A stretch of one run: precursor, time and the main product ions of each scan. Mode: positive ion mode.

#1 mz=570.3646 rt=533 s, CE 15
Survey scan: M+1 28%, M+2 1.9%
133.0875 1
184.0733 2
184.0787 1
433.2379 1
446.2641 1
467.2786 1
504.3084 1
518.2279 1
519.3097 1
540.2661 1
542.3373 1
561.3617 1
567.7576 1
568.8431 1
570.3657 100

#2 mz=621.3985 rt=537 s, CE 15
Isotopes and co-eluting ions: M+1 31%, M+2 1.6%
621.3985 100
621.6309 1

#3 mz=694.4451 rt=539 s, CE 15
678.6859 1
694.4458 100

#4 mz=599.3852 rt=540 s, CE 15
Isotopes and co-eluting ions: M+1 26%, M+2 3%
89.0605 1
597.7084 1
599.3849 100

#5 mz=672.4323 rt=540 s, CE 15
661.4039 1
672.4327 100

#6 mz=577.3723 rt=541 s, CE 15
577.3729 100
577.6304 1
577.6879 1

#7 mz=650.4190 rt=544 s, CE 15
650.0656 1
650.4198 100
650.4610 1
650.5995 1
650.7305 1
650.7446 3

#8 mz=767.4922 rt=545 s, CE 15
87.0429 1
133.0860 1
388.2170 1
400.2418 1
420.9915 1
484.4670 3
511.7260 1
695.4259 1
695.6936 1
707.2184 1
726.4517 1
728.1993 1
728.7947 1
737.0858 1
758.4438 1
762.1594 1
767.4912 100

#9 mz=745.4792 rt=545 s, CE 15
89.0599 1
412.2441 1
704.6488 1
719.0013 1
719.5965 1
743.7966 1
745.4785 100

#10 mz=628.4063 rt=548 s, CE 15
89.0612 1
614.3846 1
628.4066 100

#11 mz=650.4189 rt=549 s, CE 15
89.0623 1
244.1759 1
473.0193 1
509.9716 1
559.6317 1
581.2955 1
605.3714 1
621.7634 1
627.3994 1
631.7283 1
632.6544 1
633.1390 1
636.3981 1
639.5576 1
639.8018 1
641.5529 1
645.3858 1
650.4190 100

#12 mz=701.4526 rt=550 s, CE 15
184.0738 1
701.4531 100

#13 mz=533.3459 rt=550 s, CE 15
174.9928 1
184.0757 2
358.2291 1
417.2703 1
447.2586 1
487.3181 1
494.9771 1
523.2183 1
533.3467 100

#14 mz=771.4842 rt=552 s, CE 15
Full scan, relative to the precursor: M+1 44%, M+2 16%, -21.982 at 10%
685.3730 1
771.4847 100

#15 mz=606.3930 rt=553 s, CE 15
591.8697 1
606.3927 100

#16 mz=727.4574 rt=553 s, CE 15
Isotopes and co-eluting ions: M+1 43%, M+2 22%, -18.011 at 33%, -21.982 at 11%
641.3490 2
727.4580 100

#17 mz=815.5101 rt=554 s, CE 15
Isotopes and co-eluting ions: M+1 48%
89.0610 2
133.0869 2
184.0720 3
640.1395 2
702.9473 2
712.3011 2
750.4567 2
751.9152 2
758.4769 2
760.4425 2
782.9871 2
783.4852 2
786.5085 2
798.4968 2
804.8188 2
804.9999 2
809.3138 2
815.5076 100

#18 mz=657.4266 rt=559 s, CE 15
89.0607 1
440.2429 1
462.7841 1
512.1001 1
520.7129 1
562.3427 1
597.8449 1
625.7145 1
633.6092 1
636.0665 1
636.3999 1
638.2949 1
643.6554 1
644.3969 1
644.7629 1
648.0245 1
649.5388 1
657.4274 100

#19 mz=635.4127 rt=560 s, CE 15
89.0604 1
329.1928 1
573.0350 1
582.3640 1
595.3564 1
603.8720 1
615.1216 1
617.8934 1
619.1246 1
619.3660 1
621.4076 1
622.3854 1
622.4557 1
624.9761 1
624.9917 1
626.7637 1
626.8856 1
635.4139 100

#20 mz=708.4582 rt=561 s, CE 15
89.0608 1
559.1026 1
565.9156 1
592.3547 1
638.7667 1
666.0689 1
667.4008 1
680.2959 1
681.0143 1
685.7508 1
686.1149 1
691.1765 1
695.4299 2
697.7465 1
699.4396 1
700.4297 1
702.3391 1
708.4611 100

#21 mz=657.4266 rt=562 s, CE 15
89.0607 2
133.0865 1
447.2827 2
461.5311 1
475.5303 1
500.3131 1
502.9692 2
506.3029 1
511.3081 1
548.5782 1
583.9598 1
588.6876 1
642.5993 2
642.9036 1
643.2441 2
643.9087 1
647.3904 1
657.4271 100

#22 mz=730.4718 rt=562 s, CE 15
89.0604 3
133.0860 1
533.0776 1
535.3270 1
607.8894 1
656.4186 1
664.7296 1
692.0311 1
693.7001 1
698.5383 2
698.6945 1
702.9369 1
705.5435 1
710.2722 1
715.6456 1
719.6145 2
728.8729 1
730.4722 100

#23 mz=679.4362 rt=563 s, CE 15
89.0593 6
546.3594 6
600.1129 6
622.3849 4
636.8864 8
639.3911 4
639.9920 5
656.4018 5
662.0027 4
662.1703 5
662.4186 5
665.4116 6
665.9094 6
668.4210 7
670.4141 4
672.8391 6
675.0756 4
679.4385 100

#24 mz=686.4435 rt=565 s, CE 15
89.0595 1
487.2773 1
508.9753 1
541.8246 1
546.3576 1
651.8939 1
655.0330 1
657.9231 1
659.6062 1
662.7368 1
666.2792 1
668.7032 1
669.1657 2
669.8988 1
673.3186 1
674.6277 1
680.1761 2
686.4477 100

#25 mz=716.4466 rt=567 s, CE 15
89.0601 19
133.0880 7
668.6177 9
668.9335 7
674.1526 9
682.9804 11
692.9351 8
702.4476 13
702.6949 8
703.4247 7
703.6327 8
706.6368 10
707.2723 7
710.4304 9
713.6784 9
714.7725 7
714.9286 7
716.4421 100

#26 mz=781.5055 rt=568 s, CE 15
89.0605 5
133.0853 2
184.0743 6
714.5918 2
723.2035 3
723.4859 3
732.1106 2
744.0193 3
745.2641 4
748.4398 2
756.4678 2
767.4742 3
769.4736 3
772.9898 3
773.2928 3
777.4648 3
778.4227 3
781.5071 100

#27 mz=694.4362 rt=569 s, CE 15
89.0594 10
213.1092 7
403.2294 8
424.4215 11
432.2525 6
475.8754 7
541.3378 8
573.1342 6
667.7821 6
674.7552 7
680.4246 9
680.8141 7
681.4077 7
683.4286 17
684.7010 7
685.6307 7
688.2135 8
694.4376 100

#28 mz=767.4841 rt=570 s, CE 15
89.0602 6
688.1748 4
694.0847 4
696.9451 3
701.4223 4
724.8561 5
735.6226 4
736.6213 5
738.8528 4
749.1466 4
750.4549 7
750.6741 4
753.6570 4
753.8645 5
754.8410 4
756.6542 4
765.6989 5
767.4819 100

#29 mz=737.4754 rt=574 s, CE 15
89.0609 17
103.0765 10
133.0869 7
177.1143 7
617.0443 7
619.3900 7
694.9338 6
704.0293 6
709.6378 8
724.6373 6
724.9427 7
727.2409 6
729.4450 7
730.1273 6
730.7675 7
733.9437 8
735.8651 9
737.4725 100

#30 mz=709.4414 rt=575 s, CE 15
89.0605 6
133.0861 4
525.3150 6
559.3399 4
659.5306 4
674.8188 4
676.4112 4
683.6289 4
685.4288 5
687.7609 4
688.4330 4
689.4169 4
695.4265 9
697.7617 5
700.2694 4
707.8345 4
707.9392 5
709.4454 100

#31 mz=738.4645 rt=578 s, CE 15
89.0606 8
213.1089 6
389.1811 5
461.3001 7
519.3077 7
608.6396 5
636.3906 10
650.7271 6
669.1772 6
670.7076 6
709.0997 7
709.8434 7
716.6965 14
724.4540 17
727.9450 7
730.3002 8
731.4442 9
738.4644 100

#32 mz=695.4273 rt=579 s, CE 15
89.0604 8
311.2960 7
660.2828 6
672.4108 5
680.4174 5
683.4229 6
683.8255 8
695.4274 100

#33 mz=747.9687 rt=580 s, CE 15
89.0604 47
471.0117 33
635.7369 38
691.9890 34
709.4562 38
710.1135 43
721.6657 40
727.1569 31
729.0219 37
734.6143 31
735.0165 40
736.2615 63
737.4609 39
739.1159 48
739.4446 38
747.9715 100

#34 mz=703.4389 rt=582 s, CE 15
89.0599 13
164.1116 8
177.1094 7
184.0726 22
545.1392 8
606.6188 7
635.3962 8
635.8149 8
636.5854 7
649.2604 9
658.7001 9
678.0837 11
686.5502 13
687.7615 13
692.7639 9
695.6651 11
699.6738 9
703.4364 100

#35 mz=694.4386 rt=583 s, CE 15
89.0601 7
133.0852 6
457.2804 7
597.3763 7
626.6202 6
649.4020 13
650.0782 7
663.7349 5
668.7978 11
672.4037 10
673.7440 7
680.4281 11
681.0815 6
683.4285 10
683.6227 6
692.7682 11
692.9340 13
694.4380 100

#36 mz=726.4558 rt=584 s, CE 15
89.0604 33
614.2584 20
636.4058 18
673.1614 16
686.6923 16
690.8139 17
694.9279 22
699.5688 23
707.4631 16
710.6589 18
712.4382 35
715.8436 16
717.0979 17
717.2684 18
717.4325 34
718.1577 20
721.3357 17
726.4569 100

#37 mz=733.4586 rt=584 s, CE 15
133.0864 12
431.2602 12
663.2534 12
663.4214 14
701.0420 10
706.8029 10
708.7410 13
710.4293 10
716.7552 17
717.9328 20
718.8378 11
722.5910 14
724.4379 18
731.7062 10
731.7849 11
731.9441 13
733.4498 79
733.4647 100

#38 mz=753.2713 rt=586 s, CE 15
89.0598 7
184.0733 6
491.2777 6
533.3315 6
675.4147 6
709.4426 6
724.4612 8
728.5886 5
735.9574 7
736.9960 7
742.4669 6
744.0216 6
751.4750 6
751.5947 5
751.6232 9
751.6693 10
753.2662 100
753.2795 35

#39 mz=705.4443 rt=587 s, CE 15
89.0612 32
133.0862 18
199.0949 16
487.1004 17
505.3022 16
604.1152 15
646.4061 17
672.6746 23
684.0536 18
688.1840 15
690.9446 20
694.8284 32
695.2438 20
695.4273 33
695.4397 16
695.5732 23
703.8522 17
705.4376 100

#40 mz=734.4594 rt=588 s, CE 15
89.0598 14
133.0875 11
519.6945 8
531.6447 8
661.9180 9
663.1958 9
704.0349 14
709.4277 21
709.6053 10
714.5663 14
719.0396 9
719.7771 10
724.0526 10
724.4429 9
724.4587 11
731.5026 11
734.4496 33
734.4648 100

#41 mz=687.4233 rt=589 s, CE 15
540.9348 25
650.6833 24
651.2163 20
653.7399 29
654.4135 28
659.1712 24
663.5883 18
671.4145 19
677.2311 22
677.4220 31
677.9127 36
678.0917 23
678.2499 23
678.4319 18
680.5706 22
683.5662 19
683.7990 19
687.4296 100

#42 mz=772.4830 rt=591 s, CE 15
89.0591 10
133.0863 9
643.3969 9
647.6469 12
665.6627 9
724.4526 9
741.6628 12
741.8555 13
742.3600 9
745.0837 9
749.4706 11
753.3737 10
760.9712 11
761.8278 10
763.8124 14
767.4271 9
770.9749 9
772.4768 100

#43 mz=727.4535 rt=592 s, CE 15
133.0859 10
452.2752 10
455.8619 11
475.2795 11
495.2976 14
511.3250 11
517.3378 11
587.3864 11
635.3864 11
635.9026 9
650.6552 11
659.3954 15
687.9298 15
698.2380 13
715.6578 17
724.9616 17
727.4559 100

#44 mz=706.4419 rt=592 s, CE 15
89.0598 6
213.1123 7
416.2563 8
502.9078 6
539.9903 9
603.7766 6
641.9960 7
671.8196 7
672.4247 6
677.4251 8
680.6379 6
683.2471 9
689.7968 6
699.4046 11
704.5970 8
704.7616 10
704.9308 8
706.4385 100

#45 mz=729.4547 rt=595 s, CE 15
89.0603 11
639.6450 11
640.7359 10
652.1862 11
689.0338 8
695.4262 10
704.6166 11
704.7615 18
708.3017 8
710.4409 9
712.4644 9
712.7018 10
714.4418 9
718.3511 8
719.2784 10
719.6016 14
723.3340 10
729.4487 100

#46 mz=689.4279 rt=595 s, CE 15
543.5518 9
625.0922 7
627.1047 7
640.9630 9
650.6541 7
654.4270 8
658.2323 10
662.0048 8
668.8240 9
677.4158 9
679.8945 8
680.3105 9
680.4163 27
682.4231 12
683.7367 9
687.7478 11
687.7659 14
689.4299 100

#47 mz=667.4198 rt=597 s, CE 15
199.0938 49
403.2468 50
404.2407 49
479.2973 69
538.3293 51
596.5969 53
610.3846 49
641.7393 58
647.2626 46
653.3950 44
653.8075 59
656.2432 62
657.1978 50
657.7889 44
658.2458 84
661.6841 67
667.4102 94
667.4284 100

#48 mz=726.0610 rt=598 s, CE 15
89.0602 98
564.0305 52
568.3364 56
625.8578 48
645.4001 57
645.7509 68
654.0806 51
694.3049 61
697.2660 64
700.6365 62
707.4269 50
707.6614 54
708.4741 50
710.3052 77
712.4412 100
715.2733 76
715.4528 54
724.0941 53

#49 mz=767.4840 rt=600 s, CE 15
89.0595 15
581.5614 12
687.5660 8
735.5977 10
736.2532 9
736.4585 9
739.4613 9
739.9072 12
748.9822 8
756.0762 15
756.1401 8
756.2733 11
756.4815 27
759.5847 9
759.7213 10
762.2476 11
765.6674 16
767.4868 100

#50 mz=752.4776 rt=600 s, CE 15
89.0603 27
449.2693 25
485.2947 27
526.0132 29
568.7575 26
672.9144 27
679.8250 24
718.0983 35
729.3109 28
733.2557 24
738.2131 25
738.4711 36
738.6558 24
741.6650 28
741.9630 28
741.9853 25
750.9478 25
752.4746 100

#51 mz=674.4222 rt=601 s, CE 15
465.7812 18
487.3961 18
549.3273 20
568.0972 18
597.7682 26
600.3707 18
634.0567 20
641.3846 24
644.4063 29
653.9910 22
655.4011 25
659.8136 17
662.6124 27
665.5772 20
665.9158 34
667.8400 27
667.9871 18
674.4123 100

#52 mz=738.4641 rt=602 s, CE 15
514.8154 3
578.3502 4
597.5776 4
703.6362 4
706.4319 4
716.1570 4
724.2581 4
724.6323 3
724.8397 4
726.6281 3
726.8513 3
729.2928 3
730.3325 4
731.2430 4
732.8010 4
733.7554 3
736.9528 4
738.4616 100

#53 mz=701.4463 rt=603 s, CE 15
133.0860 8
184.0760 12
454.2849 7
545.7437 7
583.3560 8
609.3809 10
629.3393 12
636.8885 9
646.4010 8
657.6702 7
669.9040 8
686.8785 7
690.1045 9
690.2561 13
690.9905 9
691.6245 9
692.9214 11
701.4399 100

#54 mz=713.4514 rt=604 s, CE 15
89.0628 62
257.1376 54
588.3611 52
655.2471 51
665.4532 93
670.4089 53
679.8170 56
682.5941 67
683.2668 69
688.2647 51
689.5609 67
693.4207 51
700.4383 87
700.8275 53
702.4377 77
704.7659 83
705.8964 59
713.4502 100

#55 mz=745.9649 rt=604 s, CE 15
89.0609 14
351.2052 13
514.8205 14
662.4073 13
675.4197 13
679.8170 14
686.4276 12
689.2231 16
690.7151 12
696.9850 12
697.4329 12
709.4502 12
711.4395 19
716.4502 14
721.2477 12
732.2026 16
734.1212 12
745.9640 100

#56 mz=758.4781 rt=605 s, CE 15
184.0739 71
691.8222 36
710.1068 21
719.6211 21
727.2667 33
728.9489 28
729.6299 27
730.2794 21
731.3048 26
736.3013 21
737.6850 22
742.2114 21
746.2922 44
747.6702 21
749.1312 21
750.0204 25
752.6976 22
758.4767 100

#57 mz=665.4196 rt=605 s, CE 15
89.0595 11
445.2822 10
473.2901 10
479.0414 9
497.8002 11
513.9988 9
581.3691 11
596.3800 12
618.3817 15
621.3767 9
622.1042 11
622.3965 11
654.2371 16
655.5521 13
655.7753 10
658.9439 9
661.9506 10
665.4158 100

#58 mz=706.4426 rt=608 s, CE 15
89.0595 21
471.2850 15
566.0852 24
634.8121 15
671.6205 18
676.0797 18
678.4307 19
690.6127 16
691.6283 14
692.4386 21
695.0537 24
695.4290 21
697.4299 14
697.9196 17
699.1323 25
699.4567 16
704.7512 16
706.4466 100

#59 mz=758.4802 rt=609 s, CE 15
184.0732 100
184.0786 21
636.0593 20
701.8634 22
710.7043 20
714.4492 26
729.8645 34
731.6091 21
735.4361 22
738.0567 22
741.2615 25
744.6766 20
749.3076 27
751.8643 21
753.4535 21
756.8874 21
756.9703 33
758.4777 91

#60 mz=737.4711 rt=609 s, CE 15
605.6994 32
658.0473 34
665.4233 32
669.3964 42
709.4363 40
716.7724 42
717.1957 36
720.4494 44
720.8624 32
721.2505 32
722.3589 43
724.0526 66
724.8553 48
726.4280 35
726.9589 87
727.1199 33
733.1027 33
737.4628 100

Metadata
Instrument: Waters SYNAPT G2-S
